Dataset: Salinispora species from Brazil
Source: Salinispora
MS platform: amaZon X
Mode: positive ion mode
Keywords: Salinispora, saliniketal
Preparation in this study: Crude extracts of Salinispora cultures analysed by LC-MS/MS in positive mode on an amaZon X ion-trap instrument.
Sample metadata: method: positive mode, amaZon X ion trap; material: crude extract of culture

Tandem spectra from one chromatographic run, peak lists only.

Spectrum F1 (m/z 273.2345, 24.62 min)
200.026:100 212.961:39 215.023:28 254.117:32 255.148:34

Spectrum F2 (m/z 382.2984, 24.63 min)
237.988:40 242.051:15 251.117:13 260.086:100 266.097:26 267.054:39 298.148:12 339.148:14 346.148:11 364.149:99 372.118:11 372.776:16 373.064:11 376.179:10

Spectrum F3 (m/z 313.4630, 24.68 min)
239.148:8 243.049:2 254.072:1 269.957:3 271.230:1 295.146:100 295.350:27 296.151:21 298.086:36 302.930:17

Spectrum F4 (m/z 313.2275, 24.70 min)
255.148:7 257.024:8 285.055:28 295.200:100 296.187:47 296.266:11

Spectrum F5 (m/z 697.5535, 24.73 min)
413.149:3 453.185:2 625.272:7 632.326:2 643.288:54 644.300:18 649.266:5 650.229:3 661.279:33 661.469:4 662.264:15 678.346:2 679.287:100 680.276:20

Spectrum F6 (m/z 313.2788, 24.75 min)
259.086:58 295.197:100 296.243:11

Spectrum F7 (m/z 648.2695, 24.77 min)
304.159:19 429.174:32 465.211:15 527.369:21 554.305:25 572.265:16 591.649:25 600.266:20 622.305:16 629.255:22 630.255:100 631.432:15 638.308:20 639.271:33

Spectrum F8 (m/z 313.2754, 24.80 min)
239.117:18 251.085:5 295.197:100

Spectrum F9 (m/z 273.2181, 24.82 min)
227.292:100

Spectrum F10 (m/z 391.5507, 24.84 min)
219.199:1 225.194:2 273.145:7 309.223:16 310.225:3 319.196:9 319.351:1 327.259:6 337.231:65 338.244:14 355.240:100 356.244:19 373.240:23 374.172:3

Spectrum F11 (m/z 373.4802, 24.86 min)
203.134:2 209.121:3 221.162:2 227.183:6 229.094:2 237.127:2 241.190:3 247.096:4 313.238:2 319.258:10 337.237:15 338.207:6 355.221:100 356.216:21

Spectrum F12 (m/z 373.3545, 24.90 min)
213.105:4 227.136:7 229.105:2 241.183:4 245.023:2 246.983:2 247.207:2 261.148:4 287.136:3 319.223:14 337.216:20 345.211:2 355.251:100 356.221:9

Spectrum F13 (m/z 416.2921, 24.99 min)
218.118:33 219.068:35 227.182:12 229.086:12 248.051:72 261.054:12 277.112:41 292.210:20 306.130:100 322.245:28 340.241:84 375.139:22 397.262:29 398.127:17

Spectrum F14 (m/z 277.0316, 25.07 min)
213.111:9 218.992:77 233.961:94 240.148:17 258.990:14 267.711:100

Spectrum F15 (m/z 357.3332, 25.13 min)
200.024:13 202.992:60 204.148:9 243.086:31 251.148:31 255.117:65 297.086:24 299.051:19 307.086:21 311.111:2 312.146:12 313.187:100 314.242:67 339.331:19

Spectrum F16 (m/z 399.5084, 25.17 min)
226.999:9 231.053:7 245.148:4 249.005:10 252.983:23 256.961:10 269.034:4 270.979:100 272.000:5 299.012:7 353.169:5 357.102:5 382.117:5 384.086:12

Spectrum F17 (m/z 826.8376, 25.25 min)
370.170:17 523.374:14 628.192:13 652.253:13 678.241:23 694.243:15 697.276:16 772.373:12 790.302:22 795.357:100 808.351:82 809.294:33 809.479:15 816.868:14

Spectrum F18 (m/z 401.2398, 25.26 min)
257.047:55 257.263:10 272.089:6 299.130:6 300.060:7 313.132:100 314.110:6 340.208:24 353.995:12 365.322:6 382.221:14 383.073:23 383.259:8 392.086:8

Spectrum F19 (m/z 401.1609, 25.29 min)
241.179:10 257.061:75 299.098:11 300.123:29 313.094:100 314.102:11 341.211:12 342.711:21 354.114:17 365.230:13 382.265:10 383.025:9 384.110:28 392.180:12

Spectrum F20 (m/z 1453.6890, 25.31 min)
510.272:12 556.205:8 637.087:89 660.274:65 976.367:60 1315.523:52 1322.419:40 1362.586:57 1376.525:70 1390.549:10 1416.586:100

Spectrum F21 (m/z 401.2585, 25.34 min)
257.049:84 281.117:11 299.016:20 299.954:21 300.144:11 308.148:12 313.151:100 335.242:14 346.304:11 354.063:23 380.150:11 382.220:36 383.219:26 391.226:26

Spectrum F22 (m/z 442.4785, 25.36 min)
230.014:100 231.033:14 242.064:16 257.995:28 260.052:71 261.078:9 310.084:8 340.105:6 380.181:22 398.170:68 399.211:9 406.168:10 424.149:69 425.144:22

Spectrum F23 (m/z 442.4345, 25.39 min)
229.999:100 230.982:9 242.047:12 258.023:27 260.043:64 260.195:5 261.058:11 340.087:7 380.199:20 398.172:72 399.166:23 406.186:7 424.176:82 425.167:18

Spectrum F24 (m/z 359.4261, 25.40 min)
206.117:4 254.930:3 299.177:100 300.199:17 302.179:3 313.179:6 318.023:6 341.210:2

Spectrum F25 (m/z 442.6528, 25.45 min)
229.994:100 230.957:7 239.038:5 242.040:14 258.021:27 260.058:70 261.103:5 340.170:8 380.154:8 398.187:66 399.171:13 406.136:10 424.137:75 425.155:20

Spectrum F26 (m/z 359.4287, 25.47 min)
273.016:7 299.192:100 300.086:8 342.146:2

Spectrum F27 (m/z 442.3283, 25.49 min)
229.989:94 231.001:27 242.023:20 258.026:25 260.073:57 261.059:12 340.157:18 362.149:12 380.205:22 398.200:85 399.146:11 406.098:7 424.154:100 425.163:19

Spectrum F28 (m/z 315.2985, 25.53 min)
255.179:100 257.023:37 271.177:5

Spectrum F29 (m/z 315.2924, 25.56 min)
255.130:100

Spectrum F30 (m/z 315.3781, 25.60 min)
223.054:17 229.242:12 240.023:28 255.090:100 297.054:24

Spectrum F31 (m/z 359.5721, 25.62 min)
202.929:9 204.054:2 233.024:1 247.273:5 249.024:13 273.151:2 297.992:5 299.192:100 300.075:12 302.959:1 314.054:4 315.116:2 331.179:2 341.174:5

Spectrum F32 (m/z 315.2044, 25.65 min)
255.109:100 255.997:18 256.194:10 258.992:13 270.961:16 272.116:6 296.274:5 297.336:4

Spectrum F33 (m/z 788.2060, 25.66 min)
312.064:6 414.300:8 570.223:36 634.244:9 734.341:5 737.174:8 752.300:27 755.189:8 769.305:100 769.812:8 770.266:62 778.270:7 779.478:6 779.689:6

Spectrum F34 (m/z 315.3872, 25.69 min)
223.148:86 227.178:28 255.076:100 255.261:24 256.180:60 297.023:53 297.961:58

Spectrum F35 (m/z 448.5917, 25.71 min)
309.251:58 310.221:10 320.185:7 337.247:22 338.329:6 355.248:46 356.287:19 373.284:6 412.244:27 413.308:8 430.278:100 430.476:5 431.201:52 439.661:9

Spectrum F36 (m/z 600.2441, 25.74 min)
402.139:6 446.117:26 447.131:10 458.129:28 482.165:5 520.163:22 521.242:5 536.157:6 538.186:9 564.156:38 565.065:7 582.170:100 582.337:6 583.163:14

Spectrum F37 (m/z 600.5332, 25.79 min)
446.162:37 447.113:16 448.070:7 458.142:25 459.141:8 509.159:7 520.191:21 521.188:8 538.203:17 556.215:7 564.174:26 565.182:8 582.160:100 583.167:22

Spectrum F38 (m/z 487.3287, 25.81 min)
216.026:9 217.083:2 280.048:1 298.076:1 441.124:13 441.239:2 442.074:3 469.125:100 470.122:22 470.277:1

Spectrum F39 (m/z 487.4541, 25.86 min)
216.015:10 216.956:1 280.040:2 298.112:1 331.104:1 441.155:12 442.219:4 469.139:100 469.289:8 470.144:28 470.312:1

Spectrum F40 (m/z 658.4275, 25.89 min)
504.229:1 546.181:2 548.160:1 566.198:5 567.155:5 584.203:100 584.464:2 585.168:17 585.324:3 622.189:6 623.190:5 640.214:15 641.240:4 649.211:1

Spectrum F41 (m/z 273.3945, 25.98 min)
200.025:100 227.054:91 254.992:63

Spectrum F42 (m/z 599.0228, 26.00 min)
369.175:11 444.099:32 445.105:16 446.133:13 456.159:30 500.224:12 501.219:40 562.149:14 563.190:19 580.146:100 580.320:23 581.208:28 582.198:12 589.224:21

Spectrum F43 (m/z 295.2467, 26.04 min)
207.211:44 235.054:11 237.114:5 239.084:8 241.149:13 256.148:32 276.117:28 277.267:100 292.236:2

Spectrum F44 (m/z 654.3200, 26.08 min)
442.273:3 492.238:12 502.238:3 532.226:5 570.266:8 582.142:3 588.257:4 600.290:36 600.407:3 601.276:5 618.294:20 636.271:100 636.399:11 637.224:5

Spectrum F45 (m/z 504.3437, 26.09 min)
351.102:21 412.222:25 414.316:33 430.289:66 432.109:100 433.075:38 444.113:67 445.100:33 447.274:98 457.680:25 468.283:37 486.269:75 487.234:24 488.101:23

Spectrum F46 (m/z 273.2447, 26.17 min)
200.051:15 254.158:100 254.334:24 255.055:67

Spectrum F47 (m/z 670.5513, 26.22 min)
310.049:9 552.249:16 570.284:24 586.274:10 588.279:12 589.249:9 598.233:7 606.288:12 616.250:37 634.272:100 634.421:6 635.271:22 652.280:65 653.253:8

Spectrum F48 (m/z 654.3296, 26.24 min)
231.065:3 492.211:6 526.187:3 538.216:3 568.202:4 570.274:9 582.349:3 588.295:5 600.263:40 618.276:17 635.358:4 636.271:100 636.444:7 637.295:6

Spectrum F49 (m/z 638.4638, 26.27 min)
260.023:36 287.996:67 290.054:43 306.056:100 315.168:11 392.075:10 410.157:14 428.069:30 498.205:32 516.193:60 584.216:23 602.255:69 619.318:13 620.265:86

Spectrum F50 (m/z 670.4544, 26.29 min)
420.077:7 476.229:7 552.251:12 570.243:21 580.249:10 584.254:7 588.232:13 598.227:8 604.247:7 606.242:7 616.255:41 634.265:100 635.262:18 652.245:51

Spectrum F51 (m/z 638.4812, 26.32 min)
260.017:26 288.040:29 290.046:30 306.046:100 392.101:9 400.057:7 410.103:15 428.107:16 498.174:34 516.178:36 584.200:10 602.244:46 619.248:7 620.262:56

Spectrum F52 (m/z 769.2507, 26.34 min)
378.027:28 479.306:33 509.274:30 565.182:35 634.197:44 671.805:49 708.264:34 723.321:41 724.411:33 725.384:28 733.234:40 750.250:51 751.060:39 751.376:100

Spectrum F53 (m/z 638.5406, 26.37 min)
259.998:24 288.023:26 290.003:22 306.041:100 315.206:12 333.197:10 392.094:12 410.112:13 428.145:18 498.160:32 514.177:10 516.190:53 602.236:43 620.248:40

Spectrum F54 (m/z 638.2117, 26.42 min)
260.036:33 288.031:38 290.027:41 306.031:100 392.102:16 410.078:20 428.163:20 498.163:40 514.157:13 516.199:49 537.213:11 584.267:19 602.270:47 620.227:51

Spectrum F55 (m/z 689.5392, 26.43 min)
223.088:7 240.153:23 258.141:5 315.156:13 584.251:8 588.407:12 589.489:5 635.475:6 653.464:52 653.605:5 654.440:18 671.462:100 671.601:10 672.471:22

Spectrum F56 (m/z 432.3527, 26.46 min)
221.086:34 235.102:68 236.086:20 259.961:20 293.132:100 293.298:16 298.055:16 328.023:18 347.086:15 354.055:27 358.242:17 388.742:46 415.173:46 423.242:18

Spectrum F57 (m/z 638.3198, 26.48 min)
260.014:26 288.019:19 289.996:22 306.012:100 410.097:9 428.120:11 498.171:20 514.166:12 516.165:41 576.237:8 584.181:11 602.245:38 619.313:7 620.234:40

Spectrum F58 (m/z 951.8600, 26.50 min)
357.899:22 360.243:32 460.122:50 461.118:65 462.159:30 575.187:52 634.291:31 658.252:48 659.289:45 660.245:100 689.306:22 751.368:23 931.402:24 933.379:77

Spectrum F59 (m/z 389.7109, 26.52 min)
250.117:17 252.898:17 276.981:14 284.961:18 289.117:16 318.148:20 334.117:18 345.117:19 346.130:27 353.153:48 353.325:37 371.130:23 372.057:100 372.282:16

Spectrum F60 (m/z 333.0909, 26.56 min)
200.992:17 231.085:14 235.992:9 258.994:12 269.242:26 271.241:14 275.023:27 286.210:15 290.086:100 297.054:12 303.304:7 312.085:25 314.037:58 315.173:14
